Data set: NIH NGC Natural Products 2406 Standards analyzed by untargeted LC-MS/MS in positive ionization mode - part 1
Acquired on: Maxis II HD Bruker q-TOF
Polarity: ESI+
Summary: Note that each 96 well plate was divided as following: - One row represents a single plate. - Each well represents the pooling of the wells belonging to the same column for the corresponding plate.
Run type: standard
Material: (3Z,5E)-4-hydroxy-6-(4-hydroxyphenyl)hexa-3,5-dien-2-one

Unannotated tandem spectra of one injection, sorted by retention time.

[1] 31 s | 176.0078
(95.0075) 999;
(86.0017) 463;
(104.0121) 386;
(116.0030) 272;
(94.9909) 270;
(146.0084) 217;
(86.9939) 137;
(128.9727) 134;
(101.0030) 128;
(97.9970) 122;
(96.9978) 108;
(108.9925) 91

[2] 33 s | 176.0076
(95.0092) 999;
(104.0134) 474;
(116.0061) 331;
(125.0082) 296;
(86.0024) 289;
(103.9464) 148;
(77.9883) 122;
(76.9961) 107;
(86.9919) 107;
(104.1285) 106;
(86.0657) 101;
(106.9988) 92;
(107.0928) 91;
(116.9925) 90;
(88.9882) 68;
(137.9247) 55;
(105.8753) 51;
(107.0727) 44

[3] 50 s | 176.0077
(95.0080) 999;
(104.0122) 419;
(116.0058) 310;
(86.9906) 114;
(85.9958) 103;
(109.9831) 103;
(147.0036) 83;
(116.9967) 76;
(96.0087) 71;
(102.9440) 46;
(74.9042) 42

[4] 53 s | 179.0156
(101.0027) 999;
(140.0092) 170;
(142.9723) 56;
(79.0249) 31

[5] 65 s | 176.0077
(95.0096) 999;
(104.0156) 234;
(116.0075) 225;
(107.0024) 71;
(143.0712) 39;
(95.0795) 31

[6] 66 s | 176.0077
(95.0079) 999;
(104.0117) 303;
(116.0051) 244;
(86.0049) 197;
(76.9991) 150;
(96.0089) 123;
(108.0097) 90;
(125.0151) 87;
(87.9265) 59;
(106.9991) 43

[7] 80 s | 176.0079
(95.0099) 999;
(86.0069) 357;
(116.0056) 237;
(95.9981) 90;
(105.0192) 83;
(104.0170) 82;
(86.9865) 70

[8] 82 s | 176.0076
(95.0103) 999;
(104.0135) 630;
(95.9996) 381;
(116.0038) 256;
(107.0023) 169;
(76.9894) 118;
(125.0129) 118;
(99.0049) 110;
(86.9932) 92;
(77.9917) 86

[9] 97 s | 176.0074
(95.0109) 999;
(104.0129) 669;
(116.0070) 447;
(86.0039) 317;
(125.0130) 283;
(77.0001) 233;
(137.0054) 158;
(107.0708) 156;
(79.0180) 128;
(118.9983) 110;
(88.0007) 97;
(116.9976) 96;
(138.9745) 94;
(86.9953) 83;
(96.0085) 79;
(152.9803) 63

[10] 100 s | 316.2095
(216.1244) 999;
(159.0656) 485;
(102.0927) 290;
(176.0909) 169;
(115.0392) 146;
(103.0952) 125;
(88.0199) 117;
(85.0653) 110;
(100.0475) 103;
(203.0979) 86;
(116.0425) 83;
(126.0542) 66;
(81.0681) 61;
(123.1183) 59;
(208.9300) 59;
(272.0240) 59;
(209.0347) 58;
(84.0783) 58;
(107.0807) 58;
(217.1228) 55;
(128.1053) 53;
(99.0420) 52

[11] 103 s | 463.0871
(219.0300) 999;
(247.0257) 919;
(275.0184) 857;
(307.0475) 500;
(353.0502) 449;
(385.0778) 352;
(221.0055) 296;
(193.0117) 255;
(263.0594) 241;
(233.0074) 183;
(335.0426) 174;
(165.0183) 168;
(197.0464) 156;
(191.0340) 147;
(367.0602) 143;
(293.0364) 137;
(231.0279) 128;
(320.9777) 115;
(253.0456) 113;
(220.0361) 113;
(265.0372) 109;
(261.0397) 105

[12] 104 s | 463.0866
(247.0243) 999;
(219.0296) 902;
(353.0506) 805;
(275.0206) 606;
(307.0466) 550;
(221.0112) 483;
(203.0350) 483;
(367.0692) 478;
(233.0095) 330;
(385.0785) 318;
(293.0308) 243;
(235.0221) 185;
(237.0482) 183;
(193.0111) 172;
(177.0209) 170;
(289.0399) 148;
(263.0596) 146;
(261.0483) 140;
(354.0551) 140;
(248.0221) 136;
(276.0174) 125;
(197.0474) 124

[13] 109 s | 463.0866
(247.0229) 999;
(219.0303) 736;
(275.0197) 548;
(307.0448) 547;
(353.0516) 525;
(367.0657) 319;
(203.0359) 316;
(191.0343) 290;
(221.0078) 280;
(233.0091) 255;
(293.0315) 241;
(197.0438) 237;
(193.0132) 220;
(385.0778) 192;
(335.0376) 171;
(79.0205) 170;
(231.0282) 127;
(248.0272) 116;
(175.0392) 112;
(253.0375) 107;
(261.0420) 98;
(279.0518) 92

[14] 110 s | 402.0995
(247.0235) 999;
(335.0418) 689;
(219.0292) 562;
(307.0471) 363;
(353.0504) 307;
(203.0340) 276;
(191.0340) 274;
(367.0651) 206;
(265.0356) 200;
(261.0380) 188;
(221.0147) 185;
(233.0102) 177;
(275.0178) 162;
(165.0170) 156;
(217.0480) 131;
(197.0471) 127;
(249.0398) 116;
(233.0887) 104;
(354.0601) 102;
(163.0345) 101;
(193.0113) 97;
(253.0414) 95

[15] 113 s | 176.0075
(95.0080) 999;
(104.0119) 573;
(116.0050) 347;
(107.0026) 332;
(137.0049) 257;
(125.0091) 214;
(86.9944) 148;
(146.0045) 140;
(118.0017) 110;
(134.1408) 51

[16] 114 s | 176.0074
(95.0096) 999;
(104.0157) 269;
(86.0026) 238;
(146.0065) 195;
(86.9950) 193;
(116.0061) 124;
(96.0114) 80;
(108.0087) 79;
(125.0119) 72;
(76.9986) 58;
(160.0888) 46;
(130.0612) 44;
(115.9626) 42;
(132.0702) 33

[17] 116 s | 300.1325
(149.1319) 999;
(282.1254) 690;
(157.0766) 607;
(93.0705) 504;
(107.0871) 504;
(205.1964) 464;
(102.0921) 320;
(130.0649) 316;
(123.1212) 306;
(81.0673) 259;
(155.0822) 254;
(158.0598) 243;
(193.1395) 209;
(150.1360) 177;
(107.0521) 170;
(117.0517) 162;
(146.0593) 156;
(169.0694) 151;
(206.2011) 151;
(133.0452) 147;
(175.0859) 146;
(139.0889) 142

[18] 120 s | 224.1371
(179.1184) 999;
(207.1153) 974;
(165.1019) 464;
(137.0709) 254;
(160.0387) 183;
(132.0425) 178;
(123.0500) 135;
(122.0677) 122;
(108.0699) 104;
(161.0356) 100;
(213.9626) 99;
(127.0479) 88;
(166.0502) 85;
(79.0523) 82;
(129.0508) 81;
(92.0512) 78;
(176.0083) 78;
(153.9605) 76;
(178.1525) 75;
(136.0572) 72;
(163.0857) 67;
(149.1358) 63

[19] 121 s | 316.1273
(125.0708) 999;
(195.0772) 616;
(146.0577) 150;
(132.0429) 103;
(118.0641) 95;
(126.0717) 92;
(128.0507) 92;
(196.0823) 78;
(270.1219) 62;
(288.1285) 53;
(156.0436) 47;
(174.0535) 47;
(154.0748) 46;
(153.0637) 39;
(253.1119) 38;
(298.1166) 36;
(237.0845) 35;
(298.0340) 35;
(297.1819) 34;
(153.0394) 31;
(151.0370) 31

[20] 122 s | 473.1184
(151.0390) 999;
(283.0766) 138;
(152.0415) 106;
(97.0273) 37

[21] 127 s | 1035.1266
(153.0179) 999;
(787.1030) 481;
(788.1053) 182;
(154.0217) 57;
(617.0794) 46;
(279.0521) 38;
(321.0223) 32

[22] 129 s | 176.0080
(95.0081) 999;
(116.0051) 301;
(104.0145) 262;
(146.0079) 227;
(125.0105) 200;
(86.0022) 135;
(96.0088) 114;
(94.9870) 88;
(77.9869) 79;
(97.9930) 72;
(107.9893) 53;
(87.9290) 38

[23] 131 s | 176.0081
(95.0082) 999;
(104.0132) 429;
(116.0047) 365;
(86.0034) 353;
(125.0108) 326;
(77.9902) 169;
(97.9976) 133;
(76.9936) 113;
(116.0259) 106;
(107.0036) 102;
(86.9931) 99;
(118.0033) 97;
(138.9759) 94;
(96.0053) 83;
(102.9501) 74;
(109.9608) 63;
(95.1186) 58;
(116.9953) 46

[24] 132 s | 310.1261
(163.0372) 999;
(130.0631) 321;
(148.0499) 220;
(103.0551) 219;
(116.0696) 209;
(279.2499) 153;
(117.0800) 123;
(249.1136) 119;
(99.0470) 118;
(293.1839) 115;
(107.0373) 108;
(195.0611) 104;
(231.0848) 100;
(214.1130) 94;
(190.0816) 92;
(145.0831) 90;
(132.0518) 85;
(181.0469) 83;
(164.0428) 79;
(250.9652) 78;
(280.0302) 61;
(131.0478) 60

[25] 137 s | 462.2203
(303.1355) 999;
(462.2264) 486;
(120.0824) 413;
(271.0632) 381;
(166.0530) 357;
(132.0819) 280;
(286.1254) 187;
(133.0841) 156;
(269.1361) 149;
(86.0233) 145;
(344.2119) 119;
(269.0407) 103;
(117.0566) 101;
(153.0155) 98;
(356.0736) 97;
(459.6837) 94;
(180.0995) 92;
(272.0704) 90;
(386.6741) 90;
(245.1632) 83;
(262.1761) 80;
(147.0817) 78

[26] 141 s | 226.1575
(170.0964) 999;
(226.1604) 397;
(155.0626) 132;
(171.1009) 92;
(128.0626) 82;
(92.0498) 44;
(170.0645) 36;
(155.9522) 33;
(91.0551) 31

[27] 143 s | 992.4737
(974.4684) 999;
(956.4680) 723;
(86.0599) 659;
(938.4436) 603;
(145.0957) 479;
(305.1149) 450;
(153.0187) 439;
(167.0838) 429;
(100.0761) 410;
(975.4708) 397;
(308.1229) 342;
(939.4504) 296;
(388.1511) 275;
(532.2391) 269;
(195.0775) 258;
(230.0819) 253;
(246.1483) 253;
(957.4623) 248;
(812.3827) 245;
(247.1050) 230;
(414.2017) 218;
(406.1613) 215

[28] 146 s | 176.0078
(95.0084) 999;
(104.0135) 490;
(86.0026) 399;
(96.0013) 239;
(116.0081) 238;
(125.0086) 157;
(118.0027) 85;
(146.0092) 79;
(99.1244) 74;
(77.9953) 69;
(156.9791) 66;
(77.9857) 59;
(109.0189) 55;
(87.9288) 48;
(76.9995) 46;
(106.9949) 43;
(108.0131) 41;
(105.0133) 39;
(102.0168) 32

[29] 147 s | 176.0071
(95.0092) 999;
(104.0140) 462;
(116.0061) 412;
(86.0042) 405;
(125.0080) 98;
(85.9812) 65;
(82.0798) 62;
(118.9150) 53;
(86.9927) 53;
(77.9888) 48;
(102.9526) 48;
(117.9956) 33

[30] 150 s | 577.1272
(271.0607) 999;
(272.0645) 184;
(289.0724) 139;
(211.0386) 69;
(439.0180) 67;
(172.0522) 46;
(200.0460) 40;
(135.0464) 30

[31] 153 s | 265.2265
(265.2279) 999;
(220.1708) 410;
(95.0853) 222;
(152.1009) 183;
(131.0760) 165;
(161.1043) 152;
(108.0535) 136;
(126.1301) 111;
(93.0687) 108;
(132.0809) 104;
(190.9631) 100;
(94.9901) 99;
(122.0982) 99;
(120.0421) 93;
(201.0907) 88;
(220.0936) 87;
(163.1312) 86;
(221.1759) 81;
(105.0459) 73;
(219.0286) 61;
(220.8486) 57;
(94.0642) 53

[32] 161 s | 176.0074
(95.0085) 999;
(116.0046) 654;
(86.0026) 361;
(104.0132) 347;
(146.0083) 237;
(125.0098) 222;
(77.0484) 122;
(106.9960) 115;
(96.0000) 114;
(117.0029) 104;
(76.9970) 74;
(138.0013) 68;
(99.0037) 65;
(97.0064) 63;
(86.9913) 58;
(89.0679) 50;
(107.9992) 47;
(169.8463) 39;
(117.9452) 35;
(117.8819) 30

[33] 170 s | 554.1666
(147.0431) 999;
(253.0401) 255;
(235.0285) 206;
(239.0224) 190;
(119.0479) 135;
(287.0793) 114;
(385.1130) 113;
(217.0155) 101;
(198.0434) 98;
(315.1086) 80;
(376.1053) 74;
(296.0827) 64;
(148.0461) 56;
(305.0861) 54;
(395.0732) 50;
(431.1028) 50;
(258.0375) 38;
(381.0682) 38;
(221.0103) 33;
(413.1024) 33;
(252.9928) 31

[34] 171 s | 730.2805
(147.0440) 999;
(357.1346) 166;
(179.0697) 112;
(119.0479) 63;
(148.0485) 39;
(374.1566) 32

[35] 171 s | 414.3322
(414.3360) 999;
(396.3234) 149;
(98.0960) 147;
(159.1136) 115;
(105.0690) 102;
(157.0978) 98;
(397.3325) 77;
(109.1031) 75;
(323.0866) 62;
(145.1031) 57;
(126.1251) 57;
(213.1605) 57;
(91.0527) 51;
(107.0890) 48;
(121.0998) 43;
(262.0557) 40;
(181.0994) 36;
(279.1096) 36;
(175.1095) 33;
(243.1917) 32;
(205.0920) 31;
(149.0945) 31

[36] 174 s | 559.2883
(273.2206) 999;
(301.2171) 682;
(319.2274) 494;
(255.2136) 273;
(147.1161) 238;
(79.0207) 175;
(109.1000) 169;
(133.0999) 164;
(274.2277) 137;
(159.1174) 115;
(149.1323) 112;
(273.1863) 108;
(107.0826) 107;
(125.0962) 101;
(193.1223) 101;
(463.2762) 96;
(185.1329) 96;
(229.1958) 92;
(147.0416) 83;
(173.1299) 82;
(123.1158) 82;
(135.1169) 79

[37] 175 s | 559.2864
(273.2225) 999;
(301.2169) 539;
(123.1154) 305;
(81.0709) 268;
(319.2272) 259;
(199.1503) 220;
(147.1169) 220;
(105.0696) 212;
(95.0857) 198;
(149.1379) 141;
(193.1184) 140;
(441.8173) 132;
(106.0748) 132;
(213.1691) 120;
(331.2350) 118;
(275.2006) 116;
(255.2141) 116;
(229.1958) 113;
(119.0845) 108;
(145.0997) 103;
(320.2313) 100;
(134.0985) 99

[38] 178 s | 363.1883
(300.1592) 999;
(256.1700) 677;
(317.1848) 206;
(345.1811) 199;
(244.0972) 180;
(230.0775) 176;
(228.0966) 143;
(257.1761) 126;
(188.0703) 110;
(301.1648) 110;
(299.1877) 94;
(202.0884) 83;
(346.1994) 76;
(200.1087) 76;
(231.0895) 69;
(328.1508) 69;
(258.1526) 68;
(244.1821) 62;
(284.1682) 59;
(144.0848) 56;
(215.0573) 56;
(107.0873) 55

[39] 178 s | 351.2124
(351.2167) 999;
(101.9364) 177;
(263.1718) 135;
(131.0848) 118;
(91.0587) 105;
(95.0883) 100;
(121.0635) 99;
(170.0900) 88;
(158.0952) 82;
(147.0458) 78;
(286.9524) 75;
(175.0405) 73;
(123.0402) 58;
(149.0979) 58;
(254.1582) 58;
(113.0115) 53;
(254.1099) 50;
(174.0619) 44;
(298.1166) 44

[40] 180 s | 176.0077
(95.0096) 999;
(86.0042) 342;
(116.0067) 312;
(104.0153) 287;
(146.0084) 243;
(125.0128) 154;
(95.9911) 117;
(93.1048) 96;
(109.9875) 83;
(99.0028) 70;
(116.9912) 69;
(106.9134) 66;
(76.9980) 63;
(85.0738) 42

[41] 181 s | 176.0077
(95.0078) 999;
(86.0046) 759;
(104.0144) 685;
(96.0003) 301;
(116.0044) 232;
(125.0101) 139;
(105.0112) 134;
(86.9943) 113;
(79.0203) 85;
(76.9978) 83;
(109.9880) 80;
(117.9976) 73;
(97.0112) 70;
(146.0096) 69;
(102.9508) 45

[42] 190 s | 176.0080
(95.0094) 999;
(104.0148) 905;
(86.0049) 423;
(125.0098) 300;
(116.0072) 226;
(117.9991) 127;
(146.0085) 113;
(86.9953) 104;
(76.9986) 94;
(138.9782) 88;
(106.9971) 67;
(108.0581) 49;
(129.0050) 46

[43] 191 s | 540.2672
(248.1284) 999;
(276.1251) 198;
(206.0822) 118;
(249.1306) 95;
(194.0805) 81

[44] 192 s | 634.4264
(462.3207) 999;
(634.4286) 437;
(463.3269) 240;
(444.3105) 159;
(205.1440) 54;
(426.2981) 41;
(464.3394) 30

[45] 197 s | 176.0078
(95.0089) 999;
(104.0141) 488;
(86.0048) 431;
(125.0098) 284;
(118.9967) 109;
(116.0070) 63;
(97.9956) 62;
(106.9786) 52;
(86.0347) 46;
(118.9483) 41;
(120.9588) 36

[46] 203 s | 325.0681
(325.0661) 999;
(281.0403) 692;
(310.0419) 596;
(282.0456) 195;
(253.0474) 97;
(311.0468) 67;
(254.0523) 55;
(309.0370) 50;
(228.0380) 30;
(225.0511) 26;
(297.0756) 24

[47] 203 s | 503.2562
(503.2541) 999;
(443.2339) 797;
(444.2367) 154;
(383.2123) 144;
(384.2153) 43

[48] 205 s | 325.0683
(281.0389) 999;
(325.0651) 685;
(310.0415) 617;
(282.0435) 287;
(253.0451) 115;
(311.0447) 110;
(309.0313) 83;
(254.0511) 75;
(228.0371) 53;
(225.0514) 48

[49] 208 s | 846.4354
(119.0853) 999;
(415.2125) 725;
(135.0802) 603;
(416.2148) 141;
(107.0860) 129;
(281.1393) 120;
(120.0892) 73;
(147.0656) 62;
(136.0839) 47;
(129.0550) 47;
(432.2378) 39;
(133.0645) 37;
(111.0438) 33

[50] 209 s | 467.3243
(467.3259) 999;
(206.1898) 490;
(421.3181) 85;
(207.1928) 41;
(130.0847) 34;
(105.0678) 28;
(131.0477) 20

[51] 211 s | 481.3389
(481.3403) 999;
(220.2061) 549;
(234.2192) 72;
(221.2130) 58;
(103.0527) 44;
(105.0695) 41;
(86.0950) 39;
(323.2344) 34;
(131.0839) 32;
(216.1390) 29;
(82.8969) 27;
(95.0475) 24;
(141.0585) 24;
(84.0807) 22;
(227.1575) 22;
(163.1329) 21;
(391.2920) 20;
(121.1022) 19;
(107.0684) 18;
(113.0793) 18;
(434.2728) 18;
(131.0481) 17

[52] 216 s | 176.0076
(95.0091) 999;
(104.0138) 416;
(86.0055) 284;
(125.0104) 282;
(116.0062) 244;
(87.9995) 237;
(116.9985) 198;
(104.9591) 131;
(118.0010) 128;
(95.0973) 86

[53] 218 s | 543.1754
(253.1794) 999;
(405.1611) 897;
(254.1826) 803;
(134.9765) 702;
(152.9891) 673;
(423.1700) 369;
(361.1703) 276;
(170.9975) 274;
(465.1645) 236;
(95.0855) 213;
(387.1444) 179;
(109.0982) 159;
(109.0643) 149;
(176.1496) 147;
(406.1630) 145;
(301.1681) 145;
(231.0062) 140;
(345.1552) 139;
(175.1489) 135;
(327.1451) 133;
(212.9901) 132;
(123.1163) 125

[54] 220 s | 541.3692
(405.1555) 999;
(134.9779) 631;
(152.9882) 540;
(170.9968) 372;
(345.1560) 306;
(253.1836) 285;
(361.1661) 244;
(81.0690) 213;
(465.1644) 205;
(107.0854) 194;
(212.9945) 179;
(423.1659) 161;
(256.0835) 159;
(283.1558) 135;
(179.0999) 134;
(173.1151) 130;
(83.0811) 126;
(355.0625) 123;
(319.1856) 122;
(264.1485) 121;
(405.0143) 110;
(470.3345) 109

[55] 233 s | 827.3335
(245.0533) 999;
(405.1768) 171;
(277.2158) 165;
(246.0562) 135;
(521.2580) 121;
(423.1893) 117;
(379.1635) 110;
(267.0735) 103;
(179.1393) 94;
(241.0590) 91;
(291.0747) 77;
(178.0486) 74;
(279.0744) 73;
(293.2138) 71;
(272.0659) 71;
(293.0888) 70;
(307.1079) 66;
(503.2515) 63;
(205.1195) 59;
(174.0499) 58;
(450.2440) 52;
(485.2423) 51

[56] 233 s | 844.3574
(245.0536) 999;
(277.2125) 199;
(405.1811) 149;
(267.0766) 119;
(241.0625) 116;
(179.1416) 79;
(521.2604) 77;
(539.2695) 76;
(503.2562) 75;
(271.0596) 72;
(423.1897) 64;
(246.0568) 62;
(272.0591) 52;
(293.0946) 52;
(353.1443) 50;
(522.2635) 50;
(379.1649) 48;
(265.0729) 44;
(91.0527) 41;
(100.0835) 39;
(281.0463) 37;
(279.0730) 36

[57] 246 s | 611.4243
(317.2057) 999;
(184.1133) 247;
(466.2543) 217;
(147.0761) 214;
(125.0984) 185;
(144.0886) 175;
(552.3546) 172;
(399.7371) 170;
(318.2200) 160;
(257.0960) 158;
(134.1015) 151;
(147.1144) 149;
(246.0462) 149;
(96.9850) 148;
(169.0716) 145;
(283.1591) 138;
(304.1906) 134;
(317.1724) 127;
(193.0853) 114;
(593.3022) 110;
(105.0629) 109;
(385.1255) 104

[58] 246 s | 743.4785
(337.2733) 999;
(277.2125) 759;
(263.2476) 308;
(105.0675) 292;
(169.0251) 283;
(112.9981) 279;
(151.1100) 270;
(81.0693) 268;
(107.0829) 226;
(242.2088) 179;
(138.1412) 159;
(201.0929) 157;
(318.2146) 151;
(516.2460) 150;
(245.1464) 142;
(83.0837) 141;
(433.2420) 141;
(131.0905) 139;
(235.1774) 138;
(297.2218) 138;
(181.0872) 137;
(245.1877) 129

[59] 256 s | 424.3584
(407.3376) 999;
(239.1497) 579;
(133.0859) 494;
(177.1126) 469;
(89.0604) 333;
(213.2262) 222;
(240.1523) 206;
(408.3321) 181;
(257.2477) 169;
(228.1563) 119;
(158.1045) 84;
(142.0841) 66;
(121.0336) 63;
(301.2685) 62;
(178.1207) 59;
(407.2029) 54;
(93.0722) 53;
(85.0664) 52;
(235.2124) 51;
(211.1526) 50;
(90.0641) 49;
(97.1014) 48

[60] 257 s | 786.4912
(167.1050) 999;
(185.1183) 395;
(143.0689) 387;
(369.2252) 371;
(125.0963) 312;
(786.4918) 310;
(111.0788) 279;
(199.1268) 228;
(370.2190) 164;
(769.4692) 153;
(186.1200) 116;
(377.2769) 109;
(553.3312) 103;
(204.1354) 94;
(513.2960) 93;
(129.0556) 88;
(327.1824) 84;
(164.8485) 81;
(299.3499) 80;
(93.0671) 79;
(430.2954) 75;
(181.1214) 74

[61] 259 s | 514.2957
(173.1297) 999;
(255.2034) 945;
(148.0384) 875;
(436.2827) 749;
(145.1007) 583;
(159.1151) 496;
(191.1467) 398;
(119.0853) 355;
(199.1457) 334;
(120.0445) 326;
(147.1141) 310;
(109.1009) 307;
(171.1151) 303;
(336.1954) 296;
(79.0215) 277;
(418.2747) 263;
(163.1485) 255;
(95.0846) 219;
(215.1723) 207;
(118.0678) 204;
(149.0428) 204;
(185.1331) 202

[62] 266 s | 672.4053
(259.0910) 999;
(213.0856) 498;
(277.2099) 444;
(185.0909) 390;
(167.0830) 389;
(157.0981) 264;
(179.1390) 252;
(195.0760) 247;
(241.0813) 198;
(295.2206) 189;
(260.0915) 178;
(129.0670) 148;
(157.0652) 141;
(231.0991) 135;
(145.0542) 130;
(143.0804) 122;
(79.0533) 121;
(161.0586) 110;
(131.0827) 108;
(155.0872) 108;
(171.0788) 105;
(109.1000) 99

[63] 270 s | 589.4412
(277.2134) 999;
(295.2260) 433;
(179.1419) 409;
(135.1158) 192;
(571.4342) 176;
(278.2178) 171;
(107.0827) 164;
(95.0847) 160;
(475.3385) 144;
(105.0682) 128;
(473.3656) 122;
(151.1108) 120;
(455.3535) 119;
(99.0780) 115;
(157.0983) 106;
(457.3347) 106;
(180.1444) 104;
(177.1224) 97;
(357.2783) 96;
(161.1328) 92;
(359.2572) 92;
(119.0859) 92
